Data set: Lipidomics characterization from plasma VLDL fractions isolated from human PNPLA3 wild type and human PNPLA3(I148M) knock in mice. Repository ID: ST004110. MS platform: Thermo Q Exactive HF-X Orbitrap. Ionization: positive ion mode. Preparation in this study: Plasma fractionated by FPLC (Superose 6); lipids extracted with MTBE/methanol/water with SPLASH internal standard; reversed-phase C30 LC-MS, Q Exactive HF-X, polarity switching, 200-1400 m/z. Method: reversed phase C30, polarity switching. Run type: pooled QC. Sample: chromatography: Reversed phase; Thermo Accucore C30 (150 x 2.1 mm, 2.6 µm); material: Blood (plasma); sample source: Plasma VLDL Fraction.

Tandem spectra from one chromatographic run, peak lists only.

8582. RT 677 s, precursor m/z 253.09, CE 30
	221.31, int 999
	221.30, int 429
	65.57, int 238
	79.53, int 210
	71.12, int 203
	115.27, int 203
	225.20, int 201
	152.86, int 188
	121.67, int 187
	63.89, int 186
	196.57, int 185
	200.09, int 183
	71.15, int 179
	125.82, int 177
	59.42, int 169
	54.77, int 157

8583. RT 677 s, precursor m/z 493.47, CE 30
	301.49, int 999
	65.42, int 411
	70.96, int 381
	84.44, int 375
	65.42, int 374
	409.08, int 374
	374.84, int 373
	62.86, int 367
	290.63, int 363
	354.32, int 356
	68.02, int 354
	154.40, int 353
	339.68, int 351
	88.42, int 346
	110.92, int 330
	165.65, int 318
	61.30, int 313
	62.79, int 313
	80.19, int 311
	84.45, int 307
	61.84, int 303
	60.37, int 299
	81.74, int 290
	50.01, int 282

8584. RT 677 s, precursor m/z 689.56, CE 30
	301.49, int 999
	58.86, int 367
	62.82, int 356
	218.24, int 349
	113.22, int 347
	53.12, int 345
	254.57, int 341
	61.87, int 340
	94.78, int 335
	190.80, int 332
	95.16, int 322
	62.93, int 320
	68.10, int 318
	138.24, int 315
	89.18, int 304
	92.14, int 283
	113.10, int 274
	65.31, int 273
	62.84, int 268
	62.94, int 254

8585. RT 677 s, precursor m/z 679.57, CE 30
	301.50, int 999
	301.48, int 995
	118.37, int 749
	173.06, int 741
	85.23, int 727
	63.39, int 721
	280.34, int 720
	259.96, int 720
	128.70, int 713
	397.41, int 699
	102.09, int 694
	189.10, int 686
	68.94, int 680
	134.57, int 678
	156.99, int 675
	196.22, int 674
	52.43, int 662
	274.01, int 659
	65.08, int 647
	138.76, int 646
	133.19, int 640
	179.93, int 638
	65.98, int 630
	72.28, int 619
	69.45, int 613
	145.59, int 604
	58.82, int 594
	68.62, int 559

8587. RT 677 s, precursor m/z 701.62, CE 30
	223.95, int 999
	279.92, int 406
	230.04, int 374
	71.10, int 370
	113.26, int 357
	65.52, int 342
	62.90, int 342
	86.20, int 335
	132.25, int 335
	537.25, int 324
	74.86, int 316
	56.44, int 312
	68.39, int 312
	70.43, int 311
	75.68, int 303
	105.84, int 301
	133.97, int 293
	75.22, int 290
	68.25, int 256

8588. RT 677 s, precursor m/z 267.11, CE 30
	225.61, int 999
	65.41, int 722
	62.77, int 637
	53.75, int 624
	62.95, int 613
	225.62, int 595
	60.47, int 594
	77.38, int 570
	109.44, int 570
	60.35, int 551
	68.09, int 539
	209.01, int 537
	65.46, int 535
	64.68, int 533
	104.88, int 533
	140.29, int 533
	180.23, int 531
	71.97, int 530
	73.81, int 529
	134.48, int 524
	57.35, int 484
	185.65, int 478

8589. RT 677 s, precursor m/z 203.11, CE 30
	60.52, int 999
	62.92, int 994
	97.34, int 948
	68.15, int 899
	167.44, int 869
	65.43, int 861
	176.52, int 859
	77.31, int 854
	70.98, int 849
	60.59, int 839
	176.67, int 835
	71.00, int 816
	180.20, int 815
	68.16, int 814
	141.70, int 812
	88.30, int 804
	65.47, int 794
	112.44, int 782
	62.89, int 763
	65.45, int 762
	124.55, int 745
	113.07, int 743
	55.04, int 731

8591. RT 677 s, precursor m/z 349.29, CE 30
	222.62, int 999
	222.61, int 822
	334.20, int 440
	188.97, int 397
	96.56, int 390
	68.83, int 384
	66.02, int 383
	262.34, int 373
	89.27, int 363
	116.85, int 342
	222.63, int 340
	224.18, int 333
	96.74, int 330
	147.57, int 328
	103.53, int 321
	62.46, int 314
	65.74, int 310
	64.22, int 306

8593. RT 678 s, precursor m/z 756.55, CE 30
	221.30, int 999
	301.49, int 268
	56.60, int 186
	455.22, int 173
	68.26, int 158
	694.30, int 145
	129.99, int 143
	96.90, int 135
	142.81, int 134
	56.12, int 130
	77.37, int 130
	125.78, int 128
	61.59, int 124
	77.40, int 114

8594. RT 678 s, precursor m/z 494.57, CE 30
	224.08, int 999
	301.49, int 535
	68.14, int 434
	73.99, int 406
	324.15, int 403
	67.99, int 402
	62.79, int 391
	357.48, int 379
	264.79, int 370
	308.95, int 367
	65.36, int 361
	62.92, int 358
	372.48, int 351
	62.88, int 349
	68.16, int 340
	60.43, int 338
	276.16, int 332
	68.12, int 331
	104.22, int 330
	79.80, int 329
	81.57, int 327
	141.91, int 324
	203.37, int 323
	80.73, int 320
	85.58, int 297
	55.06, int 277

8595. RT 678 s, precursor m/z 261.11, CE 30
	70.93, int 999
	62.85, int 976
	84.42, int 931
	102.01, int 924
	120.42, int 909
	135.26, int 821
	205.56, int 817
	89.46, int 780
	200.99, int 774
	178.92, int 768
	60.27, int 743
	62.79, int 739
	111.91, int 720
	65.35, int 713
	55.60, int 701
	60.18, int 679

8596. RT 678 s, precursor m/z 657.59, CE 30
	221.82, int 999
	301.49, int 285
	465.98, int 221
	163.21, int 205
	74.05, int 205
	88.02, int 203
	73.81, int 202
	500.60, int 192
	70.97, int 188
	145.24, int 183
	63.42, int 181
	343.00, int 179
	57.97, int 179
	58.98, int 178
	86.82, int 171
	62.92, int 170
	55.57, int 169
	58.38, int 169
	50.25, int 164
	65.58, int 162
